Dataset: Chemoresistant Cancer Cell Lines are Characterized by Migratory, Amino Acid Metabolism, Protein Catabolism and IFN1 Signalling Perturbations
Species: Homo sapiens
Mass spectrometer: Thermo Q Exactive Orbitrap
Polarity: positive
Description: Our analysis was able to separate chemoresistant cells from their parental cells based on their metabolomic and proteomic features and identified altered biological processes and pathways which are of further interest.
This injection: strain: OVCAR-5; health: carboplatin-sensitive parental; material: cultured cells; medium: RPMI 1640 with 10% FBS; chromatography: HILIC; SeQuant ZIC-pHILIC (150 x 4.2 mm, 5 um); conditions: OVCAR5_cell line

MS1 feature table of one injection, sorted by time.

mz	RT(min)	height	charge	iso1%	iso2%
227.187	10.21	7.9e5	-	-	-
130.090	10.21	6.0e5	-	-	-
144.102	10.22	1.7e6	-	-	-
340.281	10.22	9.3e5	-	-	-
324.111	10.24	1.8e6	-	-	-
144.963	10.24	1.5e6	-	-	-
343.190	10.25	3.4e6	-	-	-
145.005	10.25	2.2e6	-	-	-
204.160	10.25	1.9e6	-	-	-
326.109	10.25	9.8e5	-	-	-
462.349	10.25	9.3e5	-	-	-
147.002	10.25	9.1e5	-	-	-
356.280	10.25	5.5e5	-	-	-
87.100	10.27	3.4e6	-	-	-
138.116	10.27	2.4e6	-	-	-
204.143	10.27	2.2e6	-	-	-
204.097	10.27	1.6e6	-	-	-
144.967	10.27	1.3e6	-	-	-
204.103	10.28	2.1e6	-	-	-
231.074	10.28	2.0e6	-	-	-
303.057	10.28	1.6e6	-	-	-
131.337	10.28	1.3e6	-	-	-
138.122	10.28	1.2e6	-	-	-
187.072	10.28	6.1e5	-	-	-
405.807	10.30	1.2e6	-	-	-
235.926	10.30	9.6e5	-	-	-
455.205	10.30	9.3e5	-	-	-
205.117	10.30	8.2e5	-	-	-
86.099	10.30	7.9e5	-	-	-
103.959	10.30	7.8e5	-	-	-
454.153	10.31	1.1e6	-	-	-
130.030	10.31	1.0e6	-	-	-
268.162	10.33	2.4e6	-	-	-
139.098	10.33	1.9e6	-	-	-
145.002	10.33	1.5e6	-	-	-
132.127	10.33	1.2e6	-	-	-
584.437	10.34	1.6e6	-	-	-
192.066	10.36	1.8e6	-	-	-
383.217	10.36	8.5e5	-	-	-
176.114	10.36	8.2e5	-	-	-
146.961	10.36	7.4e5	-	-	-
136.076	10.37	9.9e5	-	-	-
174.014	10.37	6.3e5	-	-	-
130.063	10.39	3.0e6	-	-	-
130.010	10.39	1.7e6	-	-	-
452.101	10.39	1.2e6	-	-	-
285.817	10.39	8.7e5	-	-	-
701.492	10.40	1.5e6	-	-	-
92.058	10.40	7.0e5	-	-	-
212.897	10.40	6.3e5	-	-	-
131.047	10.42	2.2e6	-	-	-
85.052	10.42	1.0e6	-	-	-
395.215	10.42	9.1e5	-	-	-
813.217	10.45	1.5e6	-	-	-
539.159	10.45	1.2e6	-	-	-
118.090	10.45	8.4e5	-	-	-
462.349	10.45	7.6e5	-	-	-
102.055	10.45	5.9e5	-	-	-
193.058	10.46	1.8e6	-	-	-
186.112	10.46	6.3e5	-	-	-
90.091	10.46	5.7e5	-	-	-
147.076	10.48	2.7e6	-	-	-
321.006	10.48	1.2e6	-	-	-
172.080	10.48	1.1e6	-	-	-
450.049	10.48	9.2e5	-	-	-
325.002	10.48	6.2e5	-	-	-
141.066	10.49	3.5e6	-	-	-
130.035	10.49	3.1e6	-	-	-
410.117	10.49	2.0e6	-	-	-
702.496	10.49	9.5e5	-	-	-
452.046	10.49	7.2e5	-	-	-
814.222	10.49	5.8e5	-	-	-
798.246	10.51	2.2e6	-	-	-
145.049	10.51	1.1e6	-	-	-
172.116	10.51	7.4e5	-	-	-
130.030	10.52	2.2e6	-	-	-
249.156	10.52	6.2e5	-	-	-
130.013	10.55	1.3e6	-	-	-
257.150	10.55	9.2e5	-	-	-
227.677	10.55	6.0e5	-	-	-
248.149	10.57	2.5e6	-	-	-
194.085	10.57	1.9e6	-	-	-
116.071	10.57	1.7e6	-	-	-
239.106	10.57	1.1e6	-	-	-
383.218	10.57	8.2e5	-	-	-
144.939	10.57	7.8e5	-	-	-
164.982	10.58	7.7e5	-	-	-
331.254	10.60	1.3e6	-	-	-
300.204	10.60	7.2e5	-	-	-
90.092	10.60	6.2e5	-	-	-
145.028	10.61	9.7e5	-	-	-
387.249	10.61	9.0e5	-	-	-
174.014	10.61	7.4e5	-	-	-
137.046	10.61	6.8e5	-	-	-
322.867	10.61	6.1e5	-	-	-
160.097	10.63	8.5e5	-	-	-
454.152	10.63	7.6e5	-	-	-
186.124	10.63	6.9e5	-	-	-
232.191	10.63	6.2e5	-	-	-
118.102	10.64	2.7e6	-	-	-
